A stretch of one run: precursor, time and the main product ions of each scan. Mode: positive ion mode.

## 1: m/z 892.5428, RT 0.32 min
Mass | Intensity
768.802 | 13
830.686 | 13
861.230 | 6
861.280 | 6
861.504 | 6
861.716 | 6
861.774 | 6
861.877 | 6
862.172 | 6
862.218 | 6
862.296 | 6
862.595 | 6
892.533 | 81
892.546 | 100

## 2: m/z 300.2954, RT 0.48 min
Mass | Intensity
89.063 | 7
133.085 | 14
177.115 | 11
214.962 | 7
239.151 | 7
240.986 | 7
255.971 | 7
283.163 | 51
283.171 | 89
283.178 | 100
283.261 | 7
300.298 | 22

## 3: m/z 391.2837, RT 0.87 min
Mass | Intensity
113.132 | 10
149.021 | 51
149.025 | 63
167.028 | 7
167.033 | 19
167.037 | 17
261.146 | 7
261.152 | 12
279.155 | 12
279.169 | 12
331.055 | 10
391.278 | 63
391.284 | 100
391.289 | 77

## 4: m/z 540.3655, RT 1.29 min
Mass | Intensity
184.069 | 5
540.363 | 100
540.370 | 67

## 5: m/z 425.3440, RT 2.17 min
Mass | Intensity
85.026 | 7
155.065 | 7
213.089 | 7
227.136 | 7
294.177 | 7
296.177 | 7
308.125 | 7
322.315 | 7
332.981 | 7
337.003 | 7
340.021 | 7
340.868 | 7
342.908 | 7
425.343 | 100

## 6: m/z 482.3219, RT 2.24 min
Mass | Intensity
184.069 | 16
184.075 | 21
283.166 | 10
465.361 | 10
465.367 | 21
465.373 | 16
465.391 | 16
482.319 | 79
482.328 | 100

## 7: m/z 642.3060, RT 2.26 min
Mass | Intensity
104.112 | 3
580.049 | 3
580.870 | 3
582.280 | 9
582.315 | 6
642.298 | 100
642.305 | 77

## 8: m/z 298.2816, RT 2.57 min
Mass | Intensity
69.069 | 5
247.239 | 10
248.244 | 21
256.957 | 21
266.248 | 10
266.253 | 31
266.262 | 16
280.159 | 5
280.282 | 5
281.084 | 5
281.144 | 5
281.212 | 10
298.281 | 100

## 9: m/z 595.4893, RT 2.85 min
Mass | Intensity
534.275 | 33
535.291 | 51
577.459 | 51
577.476 | 100
595.494 | 84

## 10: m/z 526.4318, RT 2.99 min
Mass | Intensity
59.072 | 4
105.123 | 4
327.200 | 4
341.175 | 4
349.210 | 4
509.392 | 13
509.398 | 17
509.411 | 13
524.784 | 8
526.426 | 54
526.433 | 100

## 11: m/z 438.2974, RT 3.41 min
Mass | Intensity
239.151 | 14
266.285 | 14
421.321 | 9
421.344 | 14
421.350 | 24
421.356 | 24
438.295 | 100
438.301 | 86

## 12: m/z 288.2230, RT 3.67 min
Mass | Intensity
55.062 | 5
159.134 | 10
213.169 | 10
271.263 | 100
271.270 | 37
271.286 | 16
273.922 | 5
275.214 | 5

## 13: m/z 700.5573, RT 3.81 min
Mass | Intensity
151.895 | 4
683.529 | 12
700.556 | 100
700.567 | 96

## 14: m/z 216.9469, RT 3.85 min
Mass | Intensity
69.069 | 8
98.976 | 23
111.113 | 15
129.127 | 15
158.008 | 84
158.012 | 100
175.981 | 15
199.167 | 23
216.949 | 23

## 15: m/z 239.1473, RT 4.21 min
Mass | Intensity
89.062 | 16
133.087 | 8
155.083 | 5
163.073 | 5
177.111 | 5
197.087 | 5
197.095 | 6
222.113 | 3
239.145 | 100
239.149 | 75

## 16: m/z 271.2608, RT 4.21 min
Mass | Intensity
71.090 | 5
159.117 | 11
271.258 | 100

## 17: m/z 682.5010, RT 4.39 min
Mass | Intensity
134.093 | 5
682.492 | 100
682.507 | 73

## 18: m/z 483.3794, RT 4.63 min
Mass | Intensity
382.264 | 11
474.835 | 11
474.863 | 33
474.875 | 22
475.355 | 17
483.374 | 100
483.380 | 89
483.386 | 61

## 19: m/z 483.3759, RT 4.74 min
Mass | Intensity
340.212 | 9
466.345 | 6
474.851 | 15
474.863 | 18
474.872 | 24
475.365 | 9
475.377 | 9
483.374 | 94
483.383 | 100

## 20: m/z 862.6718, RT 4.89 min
Mass | Intensity
177.113 | 5
645.069 | 5
781.370 | 5
781.939 | 5
800.406 | 5
800.762 | 5
862.679 | 100

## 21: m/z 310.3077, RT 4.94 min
Mass | Intensity
55.057 | 5
59.059 | 11
268.076 | 11
268.164 | 11
293.281 | 11
310.309 | 100

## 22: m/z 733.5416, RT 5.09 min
Mass | Intensity
210.111 | 6
733.536 | 100

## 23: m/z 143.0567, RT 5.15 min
Mass | Intensity
82.998 | 24
83.000 | 38
84.080 | 50
101.002 | 24
101.010 | 38
101.105 | 100
102.089 | 38
102.095 | 38
125.024 | 24
143.053 | 62

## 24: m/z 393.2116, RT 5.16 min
Mass | Intensity
149.021 | 24
149.025 | 50
150.027 | 100
151.024 | 50
167.031 | 24
168.035 | 24
169.031 | 24
263.154 | 24
281.160 | 38
393.211 | 62

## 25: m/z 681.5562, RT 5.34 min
Mass | Intensity
681.481 | 79
681.492 | 100
681.503 | 48
681.510 | 66
681.518 | 39
681.529 | 35
681.551 | 39
681.562 | 43
681.573 | 47
681.581 | 35
681.588 | 43
681.979 | 35
681.986 | 26
682.001 | 47

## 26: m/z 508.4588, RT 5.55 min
Mass | Intensity
89.063 | 6
133.091 | 13
239.148 | 13
491.421 | 60
491.433 | 93
491.440 | 60
508.464 | 100

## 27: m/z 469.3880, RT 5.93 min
Mass | Intensity
59.061 | 5
460.836 | 9
460.845 | 19
469.389 | 100

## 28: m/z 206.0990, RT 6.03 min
Mass | Intensity
146.916 | 17
149.016 | 17
149.021 | 45
149.028 | 28
150.022 | 61
150.027 | 78
150.030 | 100
206.095 | 22
206.099 | 17

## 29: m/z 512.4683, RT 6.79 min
Mass | Intensity
88.115 | 5
228.968 | 5
411.189 | 9
450.948 | 5
452.798 | 5
452.876 | 5
453.195 | 5
453.399 | 5
454.353 | 5
512.465 | 76
512.474 | 100

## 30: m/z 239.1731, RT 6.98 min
Mass | Intensity
84.084 | 61
89.063 | 61
133.083 | 100
133.088 | 61
155.086 | 39
180.969 | 39
197.095 | 61

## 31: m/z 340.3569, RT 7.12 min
Mass | Intensity
59.064 | 5
258.917 | 5
259.108 | 5
266.151 | 5
280.170 | 5
305.202 | 10
340.356 | 79
340.361 | 100

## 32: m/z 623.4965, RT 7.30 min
Mass | Intensity
59.062 | 7
623.495 | 100
623.502 | 100

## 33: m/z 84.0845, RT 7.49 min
Mass | Intensity
84.042 | 4
84.059 | 9
84.079 | 68
84.081 | 100
84.086 | 59

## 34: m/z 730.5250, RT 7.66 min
Mass | Intensity
177.120 | 9
184.079 | 9
656.664 | 9
656.892 | 9
668.754 | 9
672.332 | 9
678.674 | 9
686.666 | 9
686.877 | 9
730.515 | 63
730.526 | 100

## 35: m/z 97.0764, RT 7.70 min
Mass | Intensity
51.932 | 2
54.041 | 2
54.989 | 2
56.051 | 2
56.056 | 7
56.065 | 2
56.074 | 2
78.987 | 2
79.052 | 2
80.050 | 2
82.052 | 2
97.076 | 100

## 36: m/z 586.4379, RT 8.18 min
Mass | Intensity
474.306 | 6
530.370 | 6
586.439 | 100

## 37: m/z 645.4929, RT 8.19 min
Mass | Intensity
59.064 | 8
623.706 | 8
645.487 | 100

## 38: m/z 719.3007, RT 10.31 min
Mass | Intensity
184.083 | 100
544.038 | 100
570.516 | 100
570.549 | 100
646.809 | 100
659.077 | 100
660.107 | 100
688.407 | 100
688.681 | 100
702.517 | 100
711.549 | 100

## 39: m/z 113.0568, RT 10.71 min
Mass | Intensity
56.050 | 12
56.057 | 12
58.071 | 12
68.014 | 12
69.034 | 24
69.038 | 12
69.043 | 24
71.031 | 12
84.067 | 12
84.092 | 12
84.993 | 12
113.058 | 38
113.061 | 100

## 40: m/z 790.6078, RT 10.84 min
Mass | Intensity
732.584 | 37
732.592 | 69
732.603 | 100
732.615 | 37
732.626 | 31
790.609 | 51

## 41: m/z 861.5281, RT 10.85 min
Mass | Intensity
760.568 | 20
760.591 | 17
760.599 | 20
861.519 | 100
861.527 | 69
861.540 | 37

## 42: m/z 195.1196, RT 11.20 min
Mass | Intensity
55.059 | 5
82.069 | 5
89.058 | 10
89.062 | 15
133.081 | 5
133.084 | 15
133.087 | 15
177.109 | 10
195.121 | 100

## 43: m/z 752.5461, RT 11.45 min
Mass | Intensity
301.150 | 4
390.267 | 4
390.320 | 4
611.511 | 4
611.546 | 9
612.560 | 4
695.352 | 4
750.227 | 9
752.539 | 68
752.547 | 100

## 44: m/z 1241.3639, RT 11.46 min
Mass | Intensity
444.133 | 7
1219.367 | 14
1241.356 | 100
1241.366 | 92
1241.376 | 99

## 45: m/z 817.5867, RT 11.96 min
Mass | Intensity
562.938 | 4
817.577 | 48
817.585 | 100
817.593 | 81

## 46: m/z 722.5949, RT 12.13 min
Mass | Intensity
153.061 | 4
184.075 | 13
722.585 | 83
722.593 | 100

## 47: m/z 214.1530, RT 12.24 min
Mass | Intensity
59.069 | 5
60.085 | 5
127.030 | 5
127.039 | 5
127.079 | 5
127.089 | 10
128.086 | 5
130.095 | 5
131.084 | 5
197.122 | 10
214.152 | 100

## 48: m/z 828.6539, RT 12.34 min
Mass | Intensity
770.578 | 19
770.597 | 34
770.613 | 26
770.621 | 19
828.656 | 100

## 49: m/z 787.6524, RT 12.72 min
Mass | Intensity
184.069 | 6
729.579 | 10
787.650 | 88
787.658 | 100

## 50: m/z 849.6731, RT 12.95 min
Mass | Intensity
790.614 | 23
791.600 | 34
791.612 | 40
791.620 | 34
791.628 | 34
791.640 | 34
791.659 | 34
849.664 | 100
849.680 | 78

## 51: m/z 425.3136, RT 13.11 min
Mass | Intensity
57.073 | 5
416.827 | 11
425.310 | 83
425.319 | 100

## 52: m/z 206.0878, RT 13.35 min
Mass | Intensity
57.078 | 4
146.915 | 27
146.923 | 14
149.020 | 36
149.025 | 32
150.024 | 100
150.031 | 36
150.038 | 23
206.090 | 32

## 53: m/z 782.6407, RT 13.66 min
Mass | Intensity
390.306 | 13
602.586 | 20
620.622 | 20
764.619 | 26
764.626 | 39
764.638 | 39
764.650 | 33
782.645 | 100

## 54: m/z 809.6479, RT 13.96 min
Mass | Intensity
809.405 | 13
809.493 | 10
809.537 | 13
809.581 | 10
809.589 | 20
809.597 | 30
809.610 | 47
809.622 | 48
809.630 | 100
809.638 | 89
809.650 | 96
809.662 | 99
809.702 | 14
809.714 | 6

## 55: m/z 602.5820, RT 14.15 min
Mass | Intensity
88.115 | 16
262.254 | 16
584.576 | 10
602.576 | 63
602.586 | 100

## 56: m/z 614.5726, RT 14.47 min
Mass | Intensity
313.266 | 28
313.274 | 31
341.315 | 21
579.520 | 41
579.534 | 52
579.547 | 34
579.558 | 31
614.571 | 100
614.578 | 53

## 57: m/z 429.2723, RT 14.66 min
Mass | Intensity
59.070 | 100
173.035 | 100

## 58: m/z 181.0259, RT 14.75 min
Mass | Intensity
98.974 | 28
98.978 | 44
122.967 | 44
122.978 | 58
122.981 | 72
139.997 | 100
140.000 | 86
140.004 | 58

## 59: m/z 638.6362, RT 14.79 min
Mass | Intensity
620.583 | 16
620.594 | 38
620.604 | 62
620.611 | 94
620.618 | 100
620.629 | 67
638.628 | 95
638.645 | 58

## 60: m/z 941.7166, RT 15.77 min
Mass | Intensity
878.794 | 11
941.711 | 100
941.724 | 88

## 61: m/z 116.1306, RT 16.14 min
Mass | Intensity
72.085 | 4
74.099 | 100

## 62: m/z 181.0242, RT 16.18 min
Mass | Intensity
122.972 | 20
122.978 | 35
122.985 | 15
139.994 | 15
140.004 | 15
163.992 | 15
163.998 | 20
181.022 | 40
181.028 | 100

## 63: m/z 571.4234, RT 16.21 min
Mass | Intensity
562.908 | 17
563.411 | 17
571.418 | 94
571.431 | 100

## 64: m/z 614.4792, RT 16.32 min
Mass | Intensity
597.434 | 16
614.472 | 77
614.479 | 100
614.486 | 72

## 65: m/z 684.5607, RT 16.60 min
Mass | Intensity
429.089 | 15
684.553 | 80
684.565 | 100

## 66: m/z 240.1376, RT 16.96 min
Mass | Intensity
127.086 | 22
139.002 | 11
164.007 | 11
179.024 | 11
180.024 | 28
180.975 | 11
180.992 | 17
198.088 | 11
240.135 | 100
240.140 | 61

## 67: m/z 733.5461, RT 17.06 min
Mass | Intensity
690.167 | 11
733.536 | 76
733.551 | 100

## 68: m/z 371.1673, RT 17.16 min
Mass | Intensity
59.062 | 100

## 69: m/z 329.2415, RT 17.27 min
Mass | Intensity
98.984 | 50
174.990 | 40
176.984 | 30
250.994 | 30
252.992 | 50
253.004 | 40
329.239 | 100
329.245 | 100

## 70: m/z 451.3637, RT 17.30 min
Mass | Intensity
59.059 | 84
59.063 | 100
59.070 | 67
60.062 | 33
60.078 | 16
61.074 | 16
61.090 | 16
149.828 | 16
154.009 | 16
301.147 | 16
310.074 | 16
367.227 | 16
393.217 | 33
451.367 | 84

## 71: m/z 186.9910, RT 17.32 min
Mass | Intensity
88.022 | 20
104.992 | 50
127.955 | 30
127.959 | 25
145.094 | 15
169.960 | 45
169.967 | 100
169.975 | 35
186.994 | 70

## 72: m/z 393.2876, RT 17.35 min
Mass | Intensity
59.063 | 33
71.088 | 33
149.021 | 33
150.023 | 51
151.024 | 33
167.033 | 33
169.035 | 51
393.289 | 100

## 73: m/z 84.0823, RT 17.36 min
Mass | Intensity
83.904 | 5
84.040 | 5
84.044 | 10
84.081 | 100

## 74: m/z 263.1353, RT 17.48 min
Mass | Intensity
104.989 | 38
104.995 | 38
132.138 | 24
263.133 | 87
263.138 | 100

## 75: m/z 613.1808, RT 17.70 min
Mass | Intensity
612.987 | 28
613.151 | 34
613.168 | 95
613.175 | 55
613.182 | 61
613.189 | 100
613.196 | 77
613.214 | 28
613.322 | 28
613.375 | 45
613.389 | 34
613.462 | 39
613.490 | 34
613.501 | 39

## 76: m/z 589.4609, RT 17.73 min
Mass | Intensity
589.314 | 28
589.321 | 44
589.383 | 28
589.407 | 44
589.420 | 44
589.434 | 67
589.444 | 95
589.455 | 100
589.465 | 79
589.472 | 84
589.489 | 67
589.496 | 33
589.513 | 39
589.534 | 28

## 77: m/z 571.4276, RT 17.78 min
Mass | Intensity
513.290 | 12
562.908 | 18
571.421 | 100
571.435 | 74

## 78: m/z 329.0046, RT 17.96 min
Mass | Intensity
88.116 | 7
98.981 | 15
98.986 | 18
174.989 | 33
176.991 | 22
250.990 | 11
250.999 | 18
252.989 | 15
252.993 | 29
253.000 | 37
329.007 | 100

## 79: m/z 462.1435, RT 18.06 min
Mass | Intensity
332.950 | 10
341.014 | 26
341.022 | 16
429.069 | 16
429.086 | 26
429.098 | 31
445.105 | 68
445.111 | 63
445.120 | 100
445.132 | 84
445.140 | 31
462.139 | 89

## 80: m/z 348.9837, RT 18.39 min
Mass | Intensity
59.060 | 11
348.981 | 39
348.986 | 100

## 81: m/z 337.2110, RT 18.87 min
Mass | Intensity
59.065 | 42
320.296 | 4
320.333 | 4
337.210 | 100

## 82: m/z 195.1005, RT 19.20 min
Mass | Intensity
88.116 | 32
89.066 | 100
133.080 | 65
133.083 | 65
135.061 | 32
135.076 | 32
135.124 | 32
135.905 | 32
136.042 | 32
138.068 | 32
151.085 | 32
153.060 | 32

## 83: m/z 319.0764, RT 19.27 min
Mass | Intensity
127.054 | 70
196.942 | 70
214.949 | 100
274.877 | 70
274.912 | 70
274.952 | 70
302.309 | 70
319.080 | 100

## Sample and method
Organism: Homo sapiens
Preparation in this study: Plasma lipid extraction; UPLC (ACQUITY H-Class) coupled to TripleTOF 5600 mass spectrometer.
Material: plasma
Study: Comparable plasma lipid changes in patients with high-grade cervical intraepithelial neoplasia and patients with cervical cancer
Keywords: Cervical cancer, Lipid metabolism
Repository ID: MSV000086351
